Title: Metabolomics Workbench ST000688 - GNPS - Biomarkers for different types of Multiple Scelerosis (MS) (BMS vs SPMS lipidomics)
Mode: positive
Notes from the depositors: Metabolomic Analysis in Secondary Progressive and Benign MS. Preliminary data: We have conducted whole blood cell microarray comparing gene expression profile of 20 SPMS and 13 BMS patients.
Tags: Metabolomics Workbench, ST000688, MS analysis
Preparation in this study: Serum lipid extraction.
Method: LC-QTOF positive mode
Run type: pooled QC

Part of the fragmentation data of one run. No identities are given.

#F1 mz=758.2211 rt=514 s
{"peaks": [[147.066, 2], [149.046, 1], [184.074, 18], [207.034, 1], [221.085, 4], [239.097, 1], [266.999, 1], [281.052, 18], [295.104, 1], [299.062, 4], [326.967, 1], [341.018, 8], [355.071, 7], [359.032, 2], [415.038, 6], [429.090, 10], [475.008, 1], [503.109, 16], [563.076, 1], [741.197, 1], [758.224, 100]]}

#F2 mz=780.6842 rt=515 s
{"peaks": [[146.981, 14], [184.073, 18], [341.025, 4], [359.022, 4], [465.234, 8], [467.411, 4], [481.393, 8], [493.395, 7], [495.441, 4], [507.401, 9], [575.504, 18], [577.521, 10], [591.542, 6], [597.486, 79], [605.546, 4], [721.478, 100], [745.616, 5], [763.629, 5], [778.032, 9], [778.085, 9], [780.679, 81]]}

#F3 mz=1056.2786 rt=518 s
{"peaks": [[147.068, 1], [223.064, 1], [266.997, 1], [281.052, 3], [297.082, 2], [299.061, 1], [341.018, 4], [355.069, 14], [371.100, 16], [415.037, 1], [429.087, 8], [445.119, 10], [503.107, 2], [519.144, 3], [593.163, 1], [959.729, 1], [1056.277, 100]]}

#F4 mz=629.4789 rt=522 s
{"peaks": [[137.130, 1], [238.251, 1], [250.254, 3], [252.269, 2], [263.240, 1], [264.267, 18], [275.200, 2], [282.278, 3], [293.212, 21], [354.378, 1], [629.479, 100]]}

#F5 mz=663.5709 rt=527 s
{"peaks": [[243.210, 4], [262.253, 31], [263.257, 14], [264.267, 10], [265.271, 6], [266.278, 12], [279.292, 11], [369.354, 23], [381.358, 8], [383.139, 15], [439.205, 21], [477.446, 7], [495.268, 95], [526.901, 6], [543.921, 7], [544.906, 5], [551.326, 82], [563.487, 5], [607.394, 80], [627.623, 15], [645.561, 26], [645.639, 100]]}

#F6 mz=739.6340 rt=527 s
{"peaks": [[59.063, 4], [59.073, 1], [88.112, 1], [556.507, 1], [638.643, 1], [679.796, 1], [680.506, 4], [703.572, 4], [721.686, 2], [737.571, 2], [739.626, 100]]}

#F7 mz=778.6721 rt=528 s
{"peaks": [[83.083, 1], [100.112, 7], [184.075, 1], [185.072, 1], [221.046, 5], [237.040, 1], [349.160, 2], [387.287, 1], [473.322, 3], [479.301, 1], [491.349, 3], [595.471, 1], [654.613, 6], [701.575, 6], [719.458, 9], [731.604, 3], [743.470, 2], [743.619, 28], [748.275, 3], [761.632, 3], [761.659, 2], [778.668, 100]]}

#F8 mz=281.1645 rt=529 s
{"peaks": [[121.028, 4], [122.031, 3], [123.033, 4], [149.023, 61], [150.026, 85], [151.028, 100], [206.088, 4], [207.089, 16]]}

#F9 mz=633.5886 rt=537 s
{"peaks": [[252.268, 10], [253.270, 7], [264.268, 100], [265.272, 76], [282.279, 15], [283.282, 12], [603.627, 9], [615.626, 28], [633.584, 4]]}

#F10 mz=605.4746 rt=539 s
{"peaks": [[99.080, 1], [271.206, 1], [279.111, 2], [293.210, 23], [587.470, 2], [587.571, 1], [603.524, 1], [605.478, 100]]}

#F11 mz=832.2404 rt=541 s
{"peaks": [[184.072, 2], [207.032, 1], [221.084, 5], [266.999, 1], [281.051, 8], [295.103, 1], [299.061, 2], [341.018, 3], [355.070, 28], [400.983, 1], [415.038, 4], [429.089, 5], [503.108, 4], [577.127, 2], [649.514, 1], [773.510, 1], [815.217, 1], [832.243, 100]]}

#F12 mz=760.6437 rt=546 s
{"peaks": [[184.073, 100], [185.076, 6], [461.362, 10], [463.378, 15], [465.394, 18], [487.379, 4], [489.395, 4], [519.442, 3], [573.488, 8], [599.505, 10], [601.518, 6], [743.618, 10], [760.643, 75]]}

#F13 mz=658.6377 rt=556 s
{"peaks": [[360.351, 21], [640.627, 100], [658.644, 25]]}

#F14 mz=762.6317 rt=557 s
{"peaks": [[184.073, 15], [263.236, 5], [463.378, 48], [465.393, 100], [467.409, 9], [489.393, 6], [491.409, 47], [517.425, 10], [519.440, 25], [545.457, 32], [547.470, 10], [573.487, 36], [575.502, 9], [601.518, 44], [680.620, 73], [702.601, 5], [745.632, 17]]}

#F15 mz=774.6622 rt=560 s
{"peaks": [[88.112, 11], [184.073, 8], [264.268, 1], [369.353, 2], [453.392, 4], [477.396, 1], [479.405, 1], [487.376, 2], [489.389, 2], [501.398, 4], [503.414, 3], [507.439, 2], [551.506, 3], [563.505, 2], [573.486, 5], [601.522, 3], [756.548, 3], [756.719, 7], [756.740, 3], [757.642, 1], [767.611, 9], [774.671, 100]]}

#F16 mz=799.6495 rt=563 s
{"peaks": [[161.132, 8], [184.072, 66], [500.382, 6], [501.394, 12], [502.398, 23], [517.395, 4], [525.396, 19], [526.396, 30], [527.405, 4], [528.412, 7], [575.504, 36], [576.507, 100], [578.521, 4], [599.502, 4], [714.583, 7], [717.599, 12], [739.559, 7], [741.597, 5], [781.558, 4], [781.665, 5]]}

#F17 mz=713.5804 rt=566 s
{"peaks": [[345.240, 6], [439.378, 30], [440.382, 50], [467.409, 27], [468.413, 55], [495.440, 43], [496.444, 100], [523.473, 6], [524.475, 18]]}

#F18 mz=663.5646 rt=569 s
{"peaks": [[147.116, 3], [161.132, 2], [175.147, 2], [179.141, 2], [189.164, 2], [203.177, 1], [217.196, 2], [233.225, 2], [243.211, 3], [277.215, 10], [293.206, 4], [294.214, 3], [295.225, 15], [369.351, 48], [439.201, 10], [495.263, 23], [526.901, 2], [551.328, 14], [603.171, 2], [607.391, 27], [645.632, 2], [663.560, 100]]}

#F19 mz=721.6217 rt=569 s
{"peaks": [[59.061, 5], [184.072, 1], [265.251, 2], [397.273, 4], [411.350, 1], [439.380, 12], [439.418, 1], [451.219, 4], [465.397, 2], [467.409, 7], [469.198, 1], [493.427, 7], [495.438, 2], [521.453, 10], [523.471, 5], [551.499, 4], [577.518, 1], [580.540, 4], [595.355, 1], [704.512, 2], [704.690, 1], [721.627, 100]]}

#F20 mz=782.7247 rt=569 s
{"peaks": [[88.113, 11], [124.999, 4], [184.072, 100], [264.270, 5], [523.471, 4], [551.505, 15], [577.510, 6], [599.501, 16], [723.493, 21], [780.096, 3], [782.727, 40]]}

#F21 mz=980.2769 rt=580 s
{"peaks": [[147.063, 1], [207.029, 1], [221.084, 3], [239.092, 1], [266.998, 1], [281.049, 6], [295.104, 1], [299.061, 2], [341.017, 3], [355.069, 7], [369.123, 1], [415.037, 3], [429.087, 12], [475.000, 1], [489.050, 1], [503.108, 10], [822.656, 2], [898.698, 3], [921.693, 5], [921.748, 5], [922.692, 1], [980.280, 100]]}

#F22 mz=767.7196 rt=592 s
{"peaks": [[465.393, 13], [466.398, 18], [467.410, 43], [468.414, 91], [493.426, 47], [494.429, 100], [495.442, 14], [496.443, 23], [521.454, 20], [522.460, 39], [523.470, 6], [524.475, 17], [549.490, 14], [550.491, 39], [551.505, 8], [552.507, 22], [577.519, 17], [578.523, 57], [580.536, 6], [605.551, 4], [606.555, 12], [750.666, 3]]}

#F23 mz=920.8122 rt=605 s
{"peaks": [[293.226, 5], [311.237, 9], [313.274, 6], [337.273, 3], [573.486, 5], [575.503, 100], [599.503, 14], [601.518, 4], [621.487, 5], [623.503, 30], [647.504, 36], [649.518, 4], [903.744, 24]]}

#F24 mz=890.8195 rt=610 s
{"peaks": [[88.112, 4], [262.252, 1], [264.268, 13], [364.356, 1], [575.502, 2], [577.518, 7], [579.534, 12], [586.591, 14], [591.496, 1], [603.532, 2], [605.549, 1], [612.607, 2], [617.510, 1], [872.840, 1], [873.750, 3], [890.829, 100]]}

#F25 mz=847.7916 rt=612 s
{"peaks": [[261.221, 4], [313.273, 4], [547.471, 19], [548.475, 35], [549.488, 37], [550.491, 69], [551.503, 19], [552.507, 35], [573.488, 48], [574.491, 100], [575.503, 27], [576.506, 53], [577.517, 4], [578.522, 9], [601.519, 13], [602.522, 35], [604.537, 4], [812.720, 7], [830.732, 25]]}

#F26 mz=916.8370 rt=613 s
{"peaks": [[88.077, 1], [88.113, 8], [262.252, 2], [264.267, 5], [568.504, 1], [575.506, 1], [600.506, 1], [601.519, 2], [603.534, 4], [603.597, 1], [605.549, 22], [612.606, 9], [615.501, 1], [617.514, 1], [623.496, 1], [625.500, 1], [636.627, 1], [898.855, 2], [899.769, 4], [905.746, 14], [916.843, 100]]}

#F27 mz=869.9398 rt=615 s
{"peaks": [[261.220, 13], [264.269, 7], [313.272, 12], [339.281, 8], [525.470, 11], [543.474, 17], [559.474, 7], [564.502, 6], [573.487, 18], [575.498, 22], [577.521, 25], [587.588, 6], [588.601, 10], [589.604, 6], [599.503, 64], [603.549, 6], [617.516, 6], [785.662, 7], [837.745, 9], [853.731, 7], [855.746, 100], [867.032, 7]]}

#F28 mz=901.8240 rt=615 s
{"peaks": [[263.235, 4], [265.249, 3], [339.288, 3], [575.500, 5], [576.508, 5], [577.510, 8], [578.514, 5], [599.500, 21], [600.507, 40], [601.512, 93], [602.519, 97], [603.527, 100], [604.531, 78], [605.542, 19], [606.545, 15], [626.523, 3], [627.525, 8], [628.531, 8], [645.488, 3], [866.761, 9], [884.772, 75], [898.885, 4]]}

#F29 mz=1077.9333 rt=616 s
{"peaks": [[184.073, 16], [265.250, 1], [269.224, 1], [311.235, 2], [313.272, 2], [339.286, 1], [575.503, 11], [577.518, 26], [599.492, 1], [601.515, 4], [603.529, 4], [621.483, 1], [623.502, 10], [625.516, 4], [627.525, 1], [649.516, 12], [795.455, 1], [795.671, 2], [905.753, 1], [922.840, 2], [1074.432, 1], [1077.932, 100]]}

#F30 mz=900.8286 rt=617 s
{"peaks": [[263.235, 4], [339.289, 4], [340.292, 4], [575.503, 7], [576.507, 16], [577.512, 19], [578.523, 10], [579.526, 11], [598.492, 10], [599.501, 31], [600.507, 70], [601.513, 100], [602.523, 78], [603.527, 98], [604.539, 38], [605.542, 41], [625.519, 4], [626.522, 17], [627.527, 27], [865.757, 12], [883.767, 92], [897.888, 5]]}

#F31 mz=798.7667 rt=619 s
{"peaks": [[495.438, 8], [496.445, 18], [497.448, 16], [523.471, 35], [524.475, 96], [525.479, 100], [551.503, 16], [552.506, 31], [553.510, 56], [579.532, 3], [580.538, 11], [581.542, 15]]}

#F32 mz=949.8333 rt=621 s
{"peaks": [[203.179, 3], [287.237, 4], [311.236, 6], [312.240, 3], [339.289, 5], [341.304, 6], [342.309, 4], [601.517, 7], [602.522, 8], [603.534, 59], [604.538, 100], [626.522, 6], [627.533, 17], [628.538, 34], [647.502, 10], [648.507, 20], [649.518, 10], [650.523, 23], [651.535, 9], [652.538, 16], [932.779, 32], [946.755, 3]]}

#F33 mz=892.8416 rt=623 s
{"peaks": [[88.113, 5], [262.256, 4], [264.268, 8], [551.496, 4], [575.499, 2], [577.516, 8], [579.523, 2], [599.496, 4], [603.527, 2], [604.538, 2], [612.608, 9], [614.624, 3], [614.648, 1], [622.490, 1], [636.626, 2], [654.635, 2], [827.646, 1], [874.863, 4], [875.687, 4], [875.860, 2], [889.932, 2], [892.844, 100]]}

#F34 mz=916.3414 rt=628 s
{"peaks": [[575.503, 2], [577.520, 4], [599.504, 7], [601.519, 13], [603.534, 12], [605.548, 3], [610.874, 4], [611.879, 47], [612.885, 42], [613.892, 16], [614.893, 2], [627.536, 4], [916.342, 100]]}

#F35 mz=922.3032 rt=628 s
{"peaks": [[577.518, 2], [601.516, 1], [611.881, 1], [612.885, 2], [623.510, 2], [649.524, 1], [919.768, 1], [922.304, 100]]}

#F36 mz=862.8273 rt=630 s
{"peaks": [[549.486, 3], [561.487, 12], [563.502, 100], [565.518, 52], [575.502, 51], [577.518, 48], [589.518, 87], [591.533, 12], [603.533, 41], [845.757, 5]]}

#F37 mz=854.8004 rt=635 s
{"peaks": [[184.073, 1], [266.259, 2], [551.501, 4], [552.506, 7], [553.508, 16], [554.511, 18], [555.515, 10], [573.486, 2], [577.518, 3], [578.520, 10], [579.525, 24], [580.528, 37], [581.531, 26], [599.503, 3], [608.562, 1], [609.565, 1], [837.787, 2], [854.797, 100]]}

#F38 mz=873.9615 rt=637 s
{"peaks": [[263.240, 8], [264.267, 9], [265.273, 10], [266.278, 5], [573.488, 8], [574.492, 8], [574.579, 8], [575.503, 90], [576.506, 36], [576.611, 8], [577.522, 100], [578.523, 6], [591.533, 12], [599.501, 17], [600.506, 34], [601.519, 90], [603.537, 28], [616.616, 6], [617.639, 13], [838.737, 6], [856.750, 21], [859.786, 7]]}

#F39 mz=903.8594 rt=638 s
{"peaks": [[263.237, 3], [265.253, 4], [576.508, 4], [577.520, 3], [578.523, 6], [601.520, 42], [602.523, 60], [603.534, 72], [604.538, 100], [605.550, 40], [606.553, 54], [629.551, 5], [630.555, 12], [886.797, 25], [900.911, 4]]}

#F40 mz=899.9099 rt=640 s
{"peaks": [[264.266, 11], [265.272, 7], [269.221, 4], [339.290, 8], [577.517, 15], [578.520, 18], [592.528, 8], [599.502, 17], [600.506, 34], [601.518, 43], [602.521, 38], [603.534, 13], [604.531, 7], [613.511, 7], [614.516, 6], [615.631, 6], [616.629, 4], [617.547, 5], [626.521, 10], [627.538, 4], [882.760, 19], [896.769, 100]]}

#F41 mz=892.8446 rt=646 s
{"peaks": [[563.501, 7], [576.508, 3], [577.517, 56], [578.522, 15], [579.526, 14], [589.518, 5], [590.521, 13], [591.532, 39], [592.537, 54], [593.545, 100], [594.554, 11], [595.558, 12], [603.538, 12], [604.537, 30], [605.541, 36], [606.553, 5], [607.559, 8], [617.550, 5], [618.555, 15], [619.562, 61], [875.799, 6], [889.970, 3]]}

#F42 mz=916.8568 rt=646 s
{"peaks": [[575.503, 5], [589.521, 6], [591.535, 7], [593.551, 3], [601.519, 24], [603.535, 56], [605.550, 5], [615.535, 21], [617.550, 100], [619.566, 41], [629.549, 11], [631.566, 3], [634.650, 9], [643.566, 8], [898.892, 9], [899.807, 13]]}

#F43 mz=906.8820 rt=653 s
{"peaks": [[577.519, 28], [578.522, 4], [579.527, 4], [603.534, 22], [604.539, 54], [605.545, 88], [606.555, 72], [607.560, 100], [608.571, 11], [609.573, 11], [632.571, 6], [633.580, 26], [889.815, 5]]}

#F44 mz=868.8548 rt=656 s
{"peaks": [[579.535, 30], [580.539, 92], [581.542, 100]]}

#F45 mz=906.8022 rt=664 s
{"peaks": [[577.519, 14], [605.551, 100], [607.566, 62], [633.582, 17]]}

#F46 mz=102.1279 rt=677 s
{"peaks": [[57.073, 2], [58.068, 30], [60.047, 46], [60.084, 45], [72.082, 5], [74.098, 17], [102.129, 100]]}

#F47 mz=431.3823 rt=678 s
{"peaks": [[123.078, 1], [151.099, 1], [163.116, 2], [164.083, 2], [164.115, 1], [165.090, 11], [166.094, 11], [167.096, 3], [176.111, 1], [177.094, 1], [179.099, 1], [188.111, 2], [189.127, 1], [191.105, 2], [193.116, 1], [205.119, 1], [221.143, 1], [290.228, 1], [361.283, 1], [371.165, 2], [413.366, 2], [431.381, 100]]}

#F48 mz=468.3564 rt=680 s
{"peaks": [[159.040, 3], [165.097, 1], [188.044, 6], [189.052, 4], [202.059, 19], [215.075, 1], [244.106, 2], [257.112, 3], [283.177, 1], [304.968, 1], [327.196, 1], [397.273, 3], [425.341, 23], [440.362, 1], [450.389, 1], [451.365, 2], [453.349, 3], [468.357, 100]]}

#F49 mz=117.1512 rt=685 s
{"peaks": [[58.067, 1], [59.071, 1], [73.086, 1], [74.098, 13], [75.101, 24], [98.976, 1], [117.147, 100]]}

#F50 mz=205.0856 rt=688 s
{"peaks": [[57.070, 4], [65.039, 4], [84.996, 4], [119.979, 5], [121.028, 7], [122.940, 4], [127.960, 3], [128.953, 6], [140.951, 7], [145.010, 5], [149.022, 100], [163.967, 20], [169.963, 11], [170.970, 7], [186.992, 4]]}

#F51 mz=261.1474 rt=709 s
{"peaks": [[54.988, 7], [98.975, 100], [99.980, 21], [140.001, 25], [140.959, 7], [140.980, 7], [141.004, 24], [156.983, 6], [158.996, 14], [159.031, 19], [159.999, 17], [160.035, 33], [177.044, 10], [178.047, 7], [200.932, 6], [201.006, 8], [201.018, 6], [201.062, 14], [205.110, 10], [226.190, 6], [242.971, 29], [243.209, 7]]}

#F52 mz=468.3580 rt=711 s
{"peaks": [[159.042, 2], [173.020, 1], [187.038, 1], [187.076, 1], [188.045, 8], [189.051, 8], [190.055, 2], [202.060, 24], [244.105, 1], [257.119, 1], [327.193, 1], [383.220, 2], [425.339, 18], [451.346, 2], [451.367, 2], [453.336, 2], [468.358, 100]]}

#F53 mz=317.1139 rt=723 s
{"peaks": [[80.947, 1], [82.945, 1], [88.113, 2], [98.976, 3], [128.952, 1], [135.117, 1], [174.010, 2], [214.987, 1], [256.964, 23], [257.088, 1], [257.248, 2], [274.975, 5], [298.896, 1], [299.161, 1], [299.172, 2], [299.198, 1], [299.277, 1], [317.114, 100]]}

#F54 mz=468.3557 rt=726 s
{"peaks": [[159.041, 3], [188.043, 6], [189.052, 3], [202.059, 19], [244.107, 1], [257.114, 3], [283.176, 1], [327.194, 2], [425.340, 18], [451.361, 1], [453.337, 2], [468.357, 100]]}
